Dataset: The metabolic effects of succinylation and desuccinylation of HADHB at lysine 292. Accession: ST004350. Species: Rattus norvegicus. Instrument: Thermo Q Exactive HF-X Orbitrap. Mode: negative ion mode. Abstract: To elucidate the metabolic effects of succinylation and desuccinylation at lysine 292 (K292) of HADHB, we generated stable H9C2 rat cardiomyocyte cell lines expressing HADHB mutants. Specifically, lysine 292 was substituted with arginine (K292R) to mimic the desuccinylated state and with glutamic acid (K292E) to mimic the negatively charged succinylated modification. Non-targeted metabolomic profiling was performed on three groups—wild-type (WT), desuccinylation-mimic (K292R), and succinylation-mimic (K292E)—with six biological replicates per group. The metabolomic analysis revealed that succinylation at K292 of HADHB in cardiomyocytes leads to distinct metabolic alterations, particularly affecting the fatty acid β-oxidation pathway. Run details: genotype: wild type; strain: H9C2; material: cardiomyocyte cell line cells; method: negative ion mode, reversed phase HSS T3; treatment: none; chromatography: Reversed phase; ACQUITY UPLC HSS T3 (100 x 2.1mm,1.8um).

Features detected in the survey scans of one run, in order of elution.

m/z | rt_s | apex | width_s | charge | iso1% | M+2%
293.097 | 308 | 6.1e5 | 6 | - | - | -
127.112 | 309 | 9.2e5 | 6 | - | - | -
178.026 | 309 | 6.4e5 | 4 | - | - | -
415.065 | 309 | 6.0e5 | 4 | - | - | -
257.175 | 309 | 4.9e5 | 19 | - | - | -
570.197 | 310 | 1.1e6 | 8 | - | - | -
818.583 | 310 | 9.5e5 | 8 | - | - | -
265.108 | 310 | 6.7e5 | 6 | - | - | -
344.978 | 310 | 4.1e5 | 7 | - | - | -
264.157 | 311 | 2.9e6 | 5 | - | - | -
508.175 | 311 | 1.2e6 | 3 | - | - | -
362.135 | 311 | 1.2e6 | 3 | - | - | -
161.035 | 311 | 7.7e5 | 5 | - | - | -
243.159 | 311 | 5.5e5 | 29 | - | - | -
342.101 | 311 | 5.4e5 | 5 | - | - | -
223.097 | 311 | 4.9e5 | 14 | - | - | -
158.126 | 311 | 4.8e5 | 58 | - | - | -
302.533 | 311 | 4.6e5 | 8 | - | - | -
514.281 | 311 | 4.3e5 | 4 | - | - | -
157.013 | 311 | 4.1e5 | 18 | - | - | -
340.153 | 311 | 3.7e6 | 5 | - | - | -
324.178 | 311 | 3.5e6 | 5 | 1 | 17 | -
300.135 | 311 | 2.7e6 | 4 | - | - | -
225.148 | 311 | 2.4e6 | 5 | - | - | -
314.197 | 311 | 1.1e6 | 5 | - | - | -
326.142 | 311 | 9.9e5 | 12 | - | - | -
203.074 | 311 | 8.1e5 | 5 | - | - | -
235.134 | 311 | 6.0e5 | 11 | - | - | -
224.164 | 311 | 5.2e5 | 5 | - | - | -
702.746 | 311 | 5.1e5 | 5 | - | - | -
606.075 | 311 | 4.8e5 | 13 | - | - | -
283.155 | 312 | 1.8e6 | 5 | - | - | -
556.215 | 312 | 1.0e6 | 3 | - | - | -
119.049 | 312 | 7.8e5 | 5 | - | - | -
273.169 | 312 | 7.5e5 | 3 | - | - | -
257.239 | 312 | 4.8e5 | 28 | - | - | -
417.322 | 312 | 4.6e5 | 20 | - | - | -
182.045 | 312 | 4.5e5 | 10 | - | - | -
201.148 | 313 | 2.6e6 | 4 | - | - | -
590.199 | 313 | 1.1e6 | 8 | - | - | -
271.154 | 313 | 6.0e5 | 46 | - | - | -
317.159 | 313 | 6.0e5 | 3 | - | - | -
640.748 | 313 | 5.2e5 | 4 | - | - | -
241.180 | 313 | 4.2e5 | 20 | - | - | -
323.149 | 314 | 4.6e5 | 3 | - | - | -
282.251 | 314 | 4.1e5 | 11 | - | - | -
450.172 | 314 | 4.3e6 | 4 | 1 | 17 | -
401.086 | 314 | 3.5e6 | 4 | 1 | 20 | -
271.118 | 314 | 1.7e6 | 7 | - | - | -
646.189 | 314 | 9.1e5 | 6 | - | - | -
267.123 | 314 | 6.2e5 | 43 | - | - | -
343.212 | 314 | 5.6e5 | 4 | - | - | -
144.029 | 314 | 5.2e5 | 21 | - | - | -
196.060 | 315 | 6.9e5 | 5 | - | - | -
227.129 | 316 | 5.6e6 | 6 | 1 | 14 | -
224.028 | 316 | 2.3e6 | 4 | - | - | -
255.055 | 316 | 1.6e6 | 4 | - | - | -
219.065 | 316 | 1.6e6 | 5 | - | - | -
225.025 | 316 | 1.5e6 | 4 | - | - | -
183.138 | 316 | 1.4e6 | 4 | - | - | -
292.159 | 317 | 2.0e6 | 4 | - | - | -
165.054 | 317 | 1.8e6 | 7 | - | - | -
166.086 | 317 | 7.2e5 | 5 | - | - | -
273.629 | 317 | 4.1e5 | 8 | - | - | -
241.108 | 317 | 7.7e5 | 6 | - | - | -
244.101 | 317 | 6.0e5 | 13 | - | - | -
746.508 | 317 | 4.8e5 | 7 | - | - | -
715.260 | 317 | 4.7e5 | 7 | - | - | -
231.063 | 318 | 5.8e6 | 4 | - | - | -
171.979 | 318 | 3.6e6 | 4 | - | - | -
329.232 | 318 | 2.9e6 | 10 | - | - | -
267.160 | 318 | 2.3e6 | 4 | - | - | -
290.196 | 318 | 1.4e6 | 4 | - | - | -
207.019 | 318 | 9.5e5 | 4 | - | - | -
410.165 | 318 | 8.3e5 | 7 | - | - | -
344.188 | 318 | 5.6e5 | 5 | - | - | -
127.014 | 318 | 5.6e5 | 10 | - | - | -
273.474 | 318 | 4.7e5 | 10 | - | - | -
116.042 | 318 | 4.7e5 | 14 | - | - | -
151.050 | 318 | 4.6e5 | 11 | - | - | -
338.179 | 319 | 2.1e6 | 10 | 1 | 31 | -
301.005 | 319 | 1.7e6 | 4 | - | - | -
173.977 | 319 | 1.1e6 | 4 | - | - | -
716.268 | 319 | 1.1e6 | 8 | 2 | 62 | -
207.065 | 319 | 9.8e5 | 4 | - | - | -
378.992 | 319 | 6.5e5 | 12 | - | - | -
193.086 | 320 | 4.8e5 | 7 | - | - | -
187.133 | 320 | 4.8e6 | 5 | - | - | -
528.223 | 320 | 3.1e6 | 5 | - | - | -
548.205 | 320 | 2.4e6 | 4 | 1 | 36 | -
265.109 | 320 | 8.6e5 | 10 | - | - | -
443.169 | 320 | 7.1e5 | 4 | - | - | -
309.101 | 320 | 5.4e5 | 38 | - | - | -
492.184 | 320 | 4.3e5 | 3 | - | - | -
235.979 | 320 | 4.1e5 | 5 | - | - | -
290.140 | 321 | 4.1e6 | 5 | 1 | 17 | -
245.079 | 321 | 2.1e6 | 4 | - | - | -
221.035 | 321 | 5.4e5 | 4 | - | - | -
98.955 | 321 | 4.9e5 | 9 | - | - | -
171.946 | 321 | 4.4e5 | 46 | - | - | -
522.195 | 322 | 5.5e6 | 4 | 1 | 25 | -
247.097 | 322 | 9.9e5 | 5 | - | - | -
168.029 | 322 | 9.8e5 | 10 | - | - | -
218.961 | 322 | 8.8e5 | 5 | - | - | -
235.145 | 322 | 7.4e5 | 9 | - | - | -
160.955 | 322 | 7.1e5 | 5 | - | - | -
195.138 | 322 | 6.5e5 | 8 | - | - | -
119.085 | 322 | 6.3e5 | 5 | - | - | -
191.107 | 322 | 4.6e5 | 10 | - | - | -
261.114 | 323 | 2.9e6 | 4 | - | - | -
207.138 | 323 | 1.8e6 | 5 | - | - | -
488.244 | 323 | 1.7e6 | 8 | 1 | 27 | -
373.131 | 323 | 1.1e6 | 12 | - | - | -
215.107 | 323 | 9.6e5 | 5 | - | - | -
115.920 | 323 | 6.8e5 | 5 | - | - | -
687.548 | 323 | 5.7e5 | 14 | - | - | -
789.618 | 323 | 5.0e5 | 7 | - | - | -
285.126 | 323 | 2.2e6 | 13 | - | - | -
179.070 | 323 | 2.1e6 | 5 | - | - | -
141.070 | 323 | 2.1e6 | 4 | - | - | -
217.144 | 323 | 1.5e6 | 4 | - | - | -
251.094 | 323 | 1.1e6 | 10 | - | - | -
304.155 | 323 | 1.1e6 | 3 | - | - | -
273.127 | 323 | 1.0e6 | 44 | - | - | -
257.139 | 323 | 9.1e5 | 17 | - | - | -
201.024 | 323 | 8.3e5 | 55 | - | - | -
233.117 | 323 | 7.3e5 | 5 | - | - | -
423.264 | 323 | 5.9e5 | 6 | - | - | -
95.024 | 323 | 5.7e5 | 70 | - | - | -
257.176 | 323 | 5.4e5 | 16 | - | - | -
162.952 | 323 | 4.6e5 | 5 | - | - | -
220.959 | 323 | 4.5e5 | 6 | - | - | -
272.088 | 324 | 3.8e6 | 4 | - | - | -
298.993 | 324 | 2.7e6 | 4 | - | - | -
304.061 | 324 | 9.0e5 | 4 | - | - | -
654.762 | 324 | 8.7e5 | 7 | 2 | 81 | -
846.612 | 325 | 6.2e5 | 10 | - | - | -
280.982 | 325 | 4.1e5 | 16 | - | - | -
234.975 | 326 | 4.2e6 | 63 | - | - | -
269.140 | 326 | 2.2e6 | 6 | - | - | -
94.924 | 326 | 1.6e6 | 30 | - | - | -
277.145 | 326 | 9.7e5 | 7 | - | - | -
179.107 | 326 | 6.4e5 | 4 | - | - | -
163.112 | 326 | 5.5e5 | 9 | - | - | -
302.533 | 326 | 4.9e5 | 4 | - | - | -
181.086 | 326 | 4.5e5 | 16 | - | - | -
716.525 | 326 | 4.2e5 | 4 | - | - | -
155.001 | 326 | 2.1e6 | 81 | - | - | -
340.159 | 326 | 1.9e6 | 4 | - | - | -
320.185 | 326 | 6.7e5 | 3 | - | - | -
253.127 | 326 | 6.7e5 | 4 | - | - | -
357.062 | 326 | 5.5e5 | 6 | - | - | -
621.300 | 326 | 5.1e5 | 17 | - | - | -
309.170 | 326 | 5.0e5 | 8 | - | - | -
149.023 | 326 | 4.4e5 | 29 | - | - | -
111.044 | 326 | 4.4e5 | 16 | - | - | -
271.191 | 326 | 4.4e5 | 8 | - | - | -
282.251 | 326 | 4.2e5 | 13 | - | - | -
148.043 | 326 | 4.2e5 | 27 | - | - | -
135.080 | 327 | 4.2e6 | 4 | - | - | -
209.084 | 327 | 1.3e6 | 13 | - | - | -
285.026 | 327 | 7.5e5 | 3 | - | - | -
171.044 | 327 | 6.6e5 | 8 | - | - | -
443.169 | 328 | 1.6e6 | 4 | 1 | 32 | -
234.112 | 328 | 1.2e6 | 3 | - | - | -
526.293 | 328 | 1.1e6 | 19 | - | - | -
297.171 | 328 | 1.0e6 | 9 | - | - | -
431.227 | 328 | 7.4e5 | 10 | - | - | -
508.268 | 328 | 6.6e5 | 44 | - | - | -
447.284 | 329 | 5.2e6 | 4 | 1 | 43 | 39
209.118 | 329 | 2.8e6 | 8 | 1 | 13 | -
471.324 | 329 | 2.3e6 | 4 | 1 | 41 | -
493.310 | 329 | 1.8e6 | 4 | - | - | -
510.285 | 329 | 1.2e6 | 9 | - | - | -
410.299 | 329 | 8.5e5 | 5 | - | - | -
202.107 | 329 | 7.2e5 | 3 | - | - | -
469.261 | 329 | 6.7e5 | 3 | - | - | -
285.170 | 329 | 4.6e5 | 4 | - | - | -
188.100 | 329 | 4.3e5 | 5 | - | - | -
590.200 | 329 | 2.8e6 | 5 | 1 | 31 | -
143.049 | 329 | 2.1e6 | 4 | - | - | -
602.311 | 329 | 1.7e6 | 14 | 1 | 43 | -
180.030 | 329 | 1.5e6 | 7 | - | - | -
324.218 | 329 | 6.4e5 | 6 | - | - | -
173.117 | 330 | 4.9e6 | 6 | 1 | 10 | -
299.025 | 330 | 1.6e6 | 15 | - | - | -
209.066 | 330 | 7.9e5 | 16 | - | - | -
405.104 | 330 | 6.1e5 | 4 | - | - | -
132.899 | 330 | 5.5e5 | 19 | - | - | -
188.137 | 330 | 5.3e5 | 7 | - | - | -
474.688 | 330 | 4.8e5 | 7 | - | - | -
162.893 | 330 | 4.5e5 | 11 | - | - | -
177.912 | 330 | 4.2e5 | 18 | - | - | -
263.128 | 331 | 4.6e6 | 5 | 1 | 20 | -
165.091 | 331 | 2.5e6 | 5 | - | - | -
165.055 | 331 | 1.2e6 | 9 | - | - | -
201.148 | 331 | 1.0e6 | 9 | - | - | -
359.165 | 331 | 8.5e5 | 7 | - | - | -
219.139 | 331 | 5.5e5 | 5 | - | - | -
116.042 | 331 | 4.9e5 | 11 | - | - | -
